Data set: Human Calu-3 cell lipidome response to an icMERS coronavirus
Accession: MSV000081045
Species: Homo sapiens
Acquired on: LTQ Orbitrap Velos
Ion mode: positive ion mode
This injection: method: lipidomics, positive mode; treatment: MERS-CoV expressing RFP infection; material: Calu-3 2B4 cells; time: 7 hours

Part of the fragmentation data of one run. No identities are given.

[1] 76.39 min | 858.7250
dominant (> 40 %): 183.990 | intermediate (10–40 %): 840.836 | minor (≤ 10 %): 841.823 / 622.893 / 798.714 / 840.004 / 799.736 / 773.818 / 801.028

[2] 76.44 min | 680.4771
dominant (> 40 %): 662.552 / 663.581 | intermediate (10–40 %): 624.548 / 521.703 / 620.450 / 622.686 / 645.644 / 644.513 / 623.379 / 577.663 / 621.499 | minor (≤ 10 %): 595.400 / 518.387 / 356.420

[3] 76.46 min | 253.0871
dominant (> 40 %): 211.026 / 235.161 / 192.981 | intermediate (10–40 %): 196.249 / 195.025 / 236.265 / 217.235 / 168.987 | minor (≤ 10 %): 138.136 / 137.126 / 207.232 / 194.111 / 165.140 / 197.151

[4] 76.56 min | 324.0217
dominant (> 40 %): 306.281 / 305.278 / 264.105 / 265.082 | intermediate (10–40 %): 307.281 / 239.089 / 282.263 / 266.235 / 235.294 / 288.308 | minor (≤ 10 %): 296.312 / 180.017 / 179.169 / 225.241

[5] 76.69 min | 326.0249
dominant (> 40 %): 266.988 / 266.005 | intermediate (10–40 %): 224.978 | minor (≤ 10 %): 223.977 / 222.993

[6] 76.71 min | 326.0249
dominant (> 40 %): 266.029 / 308.242 / 307.248 | intermediate (10–40 %): 267.049 / 309.321 / 284.312 | minor (≤ 10 %): 268.165 / 233.131 / 289.324 / 291.345 / 264.268 / 283.192 / 298.210 / 193.149

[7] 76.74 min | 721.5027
dominant (> 40 %): 184.073 | minor (≤ 10 %): 185.076 / 125.000

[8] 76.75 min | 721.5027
dominant (> 40 %): 703.688 / 184.022 / 661.537 | intermediate (10–40 %): 356.410 / 704.709 / 702.836 / 663.511 / 712.903 / 660.784 / 637.398 / 685.530 / 691.214 / 580.498 / 664.442

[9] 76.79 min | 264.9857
dominant (> 40 %): 222.976 / 264.986 | intermediate (10–40 %): 223.977 / 221.992 | minor (≤ 10 %): 247.241 / 247.971

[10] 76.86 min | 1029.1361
dominant (> 40 %): 1012.229 / 1011.578 / 1010.878 | intermediate (10–40 %): 968.897 / 969.749 / 944.181 / 984.918 / 797.638 / 993.244 / 841.030 / 993.867 / 987.034 / 1020.940 / 912.940

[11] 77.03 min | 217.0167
dominant (> 40 %): 157.112 / 199.063 | intermediate (10–40 %): 173.098 / 155.010 / 59.061 / 175.077 | minor (≤ 10 %): 200.143 / 198.187 / 161.055 / 158.022

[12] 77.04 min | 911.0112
dominant (> 40 %): 184.073 | intermediate (10–40 %): 911.008 / 676.946 / 400.995 / 283.018 / 852.961 | minor (≤ 10 %): 766.843 / 398.994 / 146.981 / 627.515 / 628.528 / 606.553 / 781.696 / 302.974

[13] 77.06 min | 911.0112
dominant (> 40 %): 853.035 | intermediate (10–40 %): 893.940 / 853.708 / 826.831 / 851.957 / 627.737 / 892.923 / 825.868 / 850.811 / 628.697 | minor (≤ 10 %): 626.742 / 768.821 / 825.218 / 629.712

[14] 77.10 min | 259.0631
dominant (> 40 %): 241.164 / 217.077 | intermediate (10–40 %): 240.166 / 157.063 / 199.202 / 242.184 / 201.078 / 203.197 / 202.110 | minor (≤ 10 %): 216.199 / 215.124 / 231.268 / 176.930 / 213.131

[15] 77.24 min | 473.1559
dominant (> 40 %): 195.035 / 417.218 / 361.156 | intermediate (10–40 %): 237.082 / 116.967 | minor (≤ 10 %): 305.091 / 103.075 / 253.141 / 341.155 / 121.100 / 296.944 / 438.296

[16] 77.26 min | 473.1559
dominant (> 40 %): 237.077 / 417.313 | intermediate (10–40 %): 455.386 | minor (≤ 10 %): 415.286 / 413.313 / 456.376 / 454.518 / 195.059 / 388.207

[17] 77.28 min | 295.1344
dominant (> 40 %): 277.243 | intermediate (10–40 %): 237.112 / 235.256 / 179.109 | minor (≤ 10 %): 253.206 / 259.290 / 177.135 / 278.260 / 123.090 / 276.261 / 197.216 / 165.178 / 221.166 / 238.220

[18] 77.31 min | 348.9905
dominant (> 40 %): 123.116 / 109.101 / 95.085 / 299.967 / 123.080 / 184.984 / 107.085 / 135.116 / 179.027 / 274.053 / 330.201 / 335.321 / 159.114 / 214.258

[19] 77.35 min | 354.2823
dominant (> 40 %): 102.986 / 174.986 | intermediate (10–40 %): 337.246 / 336.275 | minor (≤ 10 %): 294.188 / 296.145 / 295.069

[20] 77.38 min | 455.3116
dominant (> 40 %): 437.351 | intermediate (10–40 %): 397.260 / 395.234 / 438.484 / 371.162 / 381.335 / 323.293 / 370.055 / 325.269 / 373.225 / 315.210 / 367.278 | minor (≤ 10 %): 396.210 / 359.255

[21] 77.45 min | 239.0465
dominant (> 40 %): 196.039 / 116.968 / 138.000 / 197.040 / 195.036 / 179.026 | intermediate (10–40 %): 117.971 / 180.994 / 162.000 / 182.153 | minor (≤ 10 %): 222.185 / 196.169 / 156.010 / 134.979

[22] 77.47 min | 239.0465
dominant (> 40 %): 196.047 / 179.012 / 221.201 / 197.030 / 195.035 | intermediate (10–40 %): 182.192 | minor (≤ 10 %): 222.155 / 133.016 / 181.075 / 124.136 / 193.187 / 178.096 / 220.155 / 177.139

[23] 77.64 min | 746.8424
dominant (> 40 %): 746.844 | intermediate (10–40 %): 184.073 | minor (≤ 10 %): 703.465

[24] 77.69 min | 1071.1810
dominant (> 40 %): 1054.270 / 1053.333 / 1011.944 | intermediate (10–40 %): 1011.039 / 985.603 / 986.624 / 1050.804 / 1035.857 / 1027.046 / 569.511 / 917.833 / 1009.251 / 758.684 / 906.989

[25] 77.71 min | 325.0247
dominant (> 40 %): 265.074 / 307.288 | intermediate (10–40 %): 266.029 / 306.271 / 267.074 / 289.275 / 181.086 / 237.149 / 279.243 / 193.038 / 283.210 | minor (≤ 10 %): 251.240 / 264.190 / 308.310

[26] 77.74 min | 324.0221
dominant (> 40 %): 264.986 / 222.976 | intermediate (10–40 %): 264.002

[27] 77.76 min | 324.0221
dominant (> 40 %): 306.262 / 305.299 / 264.088 / 265.034 | intermediate (10–40 %): 307.280 / 266.135 / 179.058 / 235.165 | minor (≤ 10 %): 239.061 / 180.029 / 209.119 / 123.008 / 225.227 / 288.240

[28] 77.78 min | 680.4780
dominant (> 40 %): 662.592 / 663.601 | intermediate (10–40 %): 624.514 / 620.555 / 621.351 / 623.199 / 595.995 / 594.996 / 622.442 / 606.576 / 537.287 / 645.505 / 635.617 / 644.704

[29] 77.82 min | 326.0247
dominant (> 40 %): 266.985 / 224.978 | intermediate (10–40 %): 223.994 / 267.008 / 249.974 / 266.005 / 98.984 | minor (≤ 10 %): 267.993 / 233.035 / 183.022

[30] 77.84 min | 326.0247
dominant (> 40 %): 267.060 | intermediate (10–40 %): 251.001 / 309.270 / 197.123 | minor (≤ 10 %): 269.134 / 266.130 / 245.087 / 183.134 / 268.169 / 133.003 / 253.273 / 137.089 / 310.302 / 221.148

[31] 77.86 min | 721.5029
dominant (> 40 %): 184.073 | intermediate (10–40 %): 338.377 / 632.704 / 567.621 / 566.623 / 185.076 | minor (≤ 10 %): 576.640 / 400.994 / 633.717 / 339.376 / 549.313 / 602.445

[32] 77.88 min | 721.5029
dominant (> 40 %): 567.718 / 566.711 / 703.699 / 338.373 / 661.622 / 703.055 / 663.342 / 597.629 / 704.606 / 632.877 | intermediate (10–40 %): 183.976 / 636.334 / 633.683 / 576.678

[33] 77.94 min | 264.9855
dominant (> 40 %): 222.976 / 264.986 | intermediate (10–40 %): 223.977 / 221.992 | minor (≤ 10 %): 247.241

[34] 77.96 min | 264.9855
dominant (> 40 %): 247.194 | intermediate (10–40 %): 123.085 / 246.296 | minor (≤ 10 %): 135.054 / 205.069 / 149.039 / 151.144 / 137.160 / 248.165 / 95.101 / 111.099 / 81.047 / 207.019 / 177.156

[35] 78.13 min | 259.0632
dominant (> 40 %): 241.167 / 217.028 / 157.011 / 199.184 | intermediate (10–40 %): 201.190 / 177.163 / 213.235 / 203.184 / 242.235 / 240.170 / 198.125 / 227.161 / 202.205 / 231.193

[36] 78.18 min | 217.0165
dominant (> 40 %): 157.041 / 199.154 | intermediate (10–40 %): 173.113 / 155.015 / 59.079 / 175.042 | minor (≤ 10 %): 158.059 / 198.204 / 147.194 / 114.098 / 174.106

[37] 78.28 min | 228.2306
dominant (> 40 %): 210.080 / 128.010 / 168.006 / 211.147 | intermediate (10–40 %): 170.140 / 169.148 / 186.047 / 186.899 / 182.123 / 192.173 / 114.084 | minor (≤ 10 %): 140.037 / 183.023 / 165.008

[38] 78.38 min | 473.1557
dominant (> 40 %): 195.035 / 417.218 / 237.082 | intermediate (10–40 %): 361.155 / 103.075 | minor (≤ 10 %): 116.967 / 104.992 / 399.199 / 296.941 / 325.159 / 269.137

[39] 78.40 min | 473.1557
dominant (> 40 %): 237.015 / 417.253 | intermediate (10–40 %): 455.365 / 415.190 / 413.293 | minor (≤ 10 %): 454.483 / 456.249 / 194.966 / 388.211 / 385.265

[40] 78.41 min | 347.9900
dominant (> 40 %): 288.981 / 184.984 / 261.148 / 109.100 / 330.205 / 121.100 / 123.080 / 179.027 / 104.991 / 331.212 / 116.968 / 104.985 | intermediate (10–40 %): 95.086 / 151.119

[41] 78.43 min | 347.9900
dominant (> 40 %): 331.336 / 289.188 | intermediate (10–40 %): 291.076 / 305.160 / 267.056 / 332.329 / 330.276 / 261.157 / 167.049 | minor (≤ 10 %): 307.335 / 306.217 / 123.096 / 187.096 / 303.017

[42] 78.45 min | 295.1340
dominant (> 40 %): 277.178 | intermediate (10–40 %): 237.062 / 235.117 / 278.216 / 178.986 / 249.249 | minor (≤ 10 %): 259.265 / 252.953 / 236.081 / 276.288 / 207.083 / 221.152 / 177.139 / 250.899

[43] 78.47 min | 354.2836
dominant (> 40 %): 103.004 / 175.092 / 337.274 | intermediate (10–40 %): 336.247 | minor (≤ 10 %): 294.238 / 295.070 / 318.305

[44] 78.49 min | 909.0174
dominant (> 40 %): 850.974 / 849.723 | intermediate (10–40 %): 891.884 / 627.600 / 625.486 / 890.809 / 823.621 / 626.593 / 607.642 / 824.640 / 635.647 / 599.664 | minor (≤ 10 %): 649.616 / 848.495

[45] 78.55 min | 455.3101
dominant (> 40 %): 437.383 / 395.197 | intermediate (10–40 %): 397.199 / 438.320 / 373.182 / 371.151 / 315.212 / 367.282 / 369.993 / 325.265 / 419.443 / 329.318 / 396.247 / 413.334

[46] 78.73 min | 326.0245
dominant (> 40 %): 266.988 / 224.978 | intermediate (10–40 %): 266.005 / 223.978 | minor (≤ 10 %): 222.993

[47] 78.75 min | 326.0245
dominant (> 40 %): 266.072 | intermediate (10–40 %): 308.249 / 307.271 / 267.073 / 309.284 | minor (≤ 10 %): 265.137 / 290.329 / 284.203 / 181.115 / 280.327 / 268.150 / 263.296

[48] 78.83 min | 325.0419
dominant (> 40 %): 307.195 / 265.106 | intermediate (10–40 %): 266.003 / 306.328 / 266.996 / 181.062 / 289.320 / 251.096 / 283.179 / 308.224 / 193.048 | minor (≤ 10 %): 237.119 / 279.144 / 281.217

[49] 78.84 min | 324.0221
dominant (> 40 %): 264.986 / 264.002 | intermediate (10–40 %): 222.976

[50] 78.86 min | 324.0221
dominant (> 40 %): 264.047 / 306.225 / 265.053 / 305.227 | intermediate (10–40 %): 307.247 / 180.006 / 282.172 / 266.014 / 179.026 / 263.222 | minor (≤ 10 %): 209.111 / 239.076 / 296.262 / 277.252

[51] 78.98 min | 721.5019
dominant (> 40 %): 184.073 | intermediate (10–40 %): 185.077 / 400.995 | minor (≤ 10 %): 276.256 / 207.965 / 310.257 / 687.461

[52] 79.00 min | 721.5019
dominant (> 40 %): 703.595 / 661.404 | intermediate (10–40 %): 183.980 / 704.756 / 663.293 / 636.256 / 619.490 / 639.405 / 464.406 / 662.402 / 685.637 / 597.622 / 637.219 / 633.583

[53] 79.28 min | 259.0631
dominant (> 40 %): 217.066 / 241.231 / 157.059 | intermediate (10–40 %): 199.135 / 174.064 / 215.209 / 185.188 / 200.116 / 240.169 / 213.178 / 242.137 / 201.206 / 159.116 / 216.032

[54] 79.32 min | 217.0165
dominant (> 40 %): 157.031 / 173.079 | intermediate (10–40 %): 199.125 / 154.994 / 59.057 | minor (≤ 10 %): 157.995 / 133.139 / 174.983 / 181.026 / 175.966 / 135.044

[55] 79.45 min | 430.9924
dominant (> 40 %): 98.984 | intermediate (10–40 %): 311.293 / 104.992 / 208.952 | minor (≤ 10 %): 210.950 / 312.296 / 343.014 / 316.926

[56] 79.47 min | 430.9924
dominant (> 40 %): 320.944 / 413.265 / 318.921 | intermediate (10–40 %): 311.376 / 349.104 / 373.193 / 237.113 / 371.070 / 412.359 / 346.105 / 343.183 / 414.282 / 104.975 / 388.842

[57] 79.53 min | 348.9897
dominant (> 40 %): 288.980 / 104.992 / 184.985 / 331.260 / 123.117 / 339.991 / 291.153 | intermediate (10–40 %): 123.080 / 343.066 / 253.855 / 289.129

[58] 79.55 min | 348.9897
dominant (> 40 %): 331.225 | intermediate (10–40 %): 289.174 / 291.164 / 267.076 / 332.309 / 261.184 / 307.222 / 275.254 | minor (≤ 10 %): 273.177 / 303.269 / 191.031 / 235.139 / 139.130 / 279.183

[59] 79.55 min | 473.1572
dominant (> 40 %): 195.036 / 417.218 / 237.082 | intermediate (10–40 %): 361.155 / 104.992 / 103.075 | minor (≤ 10 %): 296.942 / 116.968 / 211.095 / 195.098 / 123.042 / 206.959 / 413.208

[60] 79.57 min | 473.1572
dominant (> 40 %): 237.092 / 417.302 | intermediate (10–40 %): 455.460 / 413.267 / 415.207 | minor (≤ 10 %): 195.101 / 388.062 / 454.474 / 456.343 / 391.254 / 385.329 / 416.174
